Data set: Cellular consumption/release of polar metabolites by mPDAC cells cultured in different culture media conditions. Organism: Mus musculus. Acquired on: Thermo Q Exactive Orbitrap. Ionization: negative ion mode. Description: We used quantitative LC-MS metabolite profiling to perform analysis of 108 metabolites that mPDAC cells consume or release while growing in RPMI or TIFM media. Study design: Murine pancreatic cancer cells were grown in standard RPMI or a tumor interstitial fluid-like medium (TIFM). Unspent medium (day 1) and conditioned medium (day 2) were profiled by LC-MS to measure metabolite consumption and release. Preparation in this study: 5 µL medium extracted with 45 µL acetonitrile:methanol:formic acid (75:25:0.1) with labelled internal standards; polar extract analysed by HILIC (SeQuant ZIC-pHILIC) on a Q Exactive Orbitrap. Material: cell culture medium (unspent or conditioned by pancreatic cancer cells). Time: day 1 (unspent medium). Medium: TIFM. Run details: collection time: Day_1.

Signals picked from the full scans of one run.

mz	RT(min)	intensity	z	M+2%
166.083	10.59	1.7e5	-	-
222.064	10.59	4.1e4	-	-
436.059	10.59	3.9e4	-	-
132.053	10.59	3.6e4	-	-
469.730	10.59	3.0e4	-	-
104.055	10.59	2.9e4	-	-
157.052	10.59	2.6e4	-	-
82.637	10.59	2.3e4	-	-
85.226	10.59	2.3e4	-	-
225.038	10.59	2.2e4	-	-
115.005	10.61	2.1e5	-	-
136.052	10.61	1.9e5	-	-
136.036	10.61	1.1e5	-	-
265.070	10.61	7.0e4	-	-
140.244	10.61	5.4e4	-	-
113.000	10.61	4.6e4	-	-
94.991	10.61	4.5e4	-	-
81.046	10.61	4.3e4	-	-
446.086	10.61	4.2e4	-	-
164.985	10.61	3.9e4	-	-
74.224	10.61	2.6e4	-	-
104.004	10.61	2.3e4	-	-
638.231	10.61	2.3e4	-	-
121.235	10.61	2.2e4	-	-
74.232	10.61	2.1e4	-	-
176.458	10.61	2.0e4	-	-
269.083	10.63	2.1e5	-	-
158.027	10.63	2.0e5	-	-
137.042	10.63	1.5e5	-	-
118.034	10.63	1.4e5	-	-
287.052	10.63	1.3e5	-	-
136.053	10.63	1.0e5	-	-
133.028	10.63	9.9e4	-	-
118.993	10.63	6.8e4	-	-
450.099	10.63	6.1e4	-	-
209.061	10.63	5.4e4	-	-
131.047	10.63	4.2e4	-	-
315.091	10.63	2.9e4	-	-
85.209	10.63	2.3e4	-	-
301.906	10.63	2.2e4	-	-
372.184	10.63	2.0e4	-	-
273.097	10.65	1.6e5	-	-
154.013	10.65	1.4e5	-	-
136.029	10.65	1.0e5	-	-
136.062	10.65	9.3e4	-	-
114.021	10.65	9.1e4	-	-
138.971	10.65	7.6e4	-	-
179.031	10.65	7.0e4	-	-
309.008	10.65	3.1e4	-	-
122.026	10.65	3.0e4	-	-
171.068	10.65	2.3e4	-	-
99.418	10.65	2.2e4	-	-
127.062	10.65	2.2e4	-	-
159.493	10.67	7.1e4	-	-
123.038	10.67	6.8e4	-	-
137.049	10.67	5.6e4	-	-
136.055	10.67	5.3e4	-	-
313.048	10.67	4.5e4	-	-
220.028	10.67	4.3e4	-	-
136.003	10.67	4.1e4	-	-
136.079	10.67	3.0e4	-	-
116.026	10.67	2.9e4	-	-
340.990	10.67	2.4e4	-	-
224.250	10.67	2.2e4	-	-
271.341	10.67	2.2e4	-	-
387.989	10.69	1.4e5	-	-
383.976	10.69	1.0e5	-	-
136.032	10.69	8.0e4	-	-
312.008	10.69	6.4e4	-	-
136.023	10.69	4.7e4	-	-
159.496	10.69	4.5e4	-	-
142.052	10.69	4.4e4	-	-
136.086	10.69	4.1e4	-	-
136.067	10.69	3.7e4	-	-
317.061	10.69	3.5e4	-	-
75.037	10.69	2.9e4	-	-
384.527	10.69	2.2e4	-	-
146.692	10.69	2.1e4	-	-
74.025	10.71	1.8e5	-	-
136.059	10.71	1.3e5	-	-
311.011	10.71	1.0e5	-	-
112.041	10.71	8.7e4	-	-
132.045	10.71	8.3e4	-	-
128.046	10.71	5.5e4	-	-
136.034	10.71	5.2e4	-	-
197.960	10.71	5.1e4	-	-
236.046	10.71	4.4e4	-	-
295.001	10.71	2.4e4	-	-
138.020	10.71	2.4e4	-	-
92.632	10.71	2.3e4	-	-
194.006	10.71	2.2e4	-	-
98.810	10.71	2.1e4	-	-
85.202	10.71	2.1e4	-	-
179.059	10.73	1.0e5	-	-
306.997	10.73	6.3e4	-	-
307.995	10.73	5.4e4	-	-
166.016	10.73	5.4e4	-	-
198.020	10.73	3.5e4	-	-
302.987	10.73	3.4e4	-	-
185.966	10.73	2.7e4	-	-
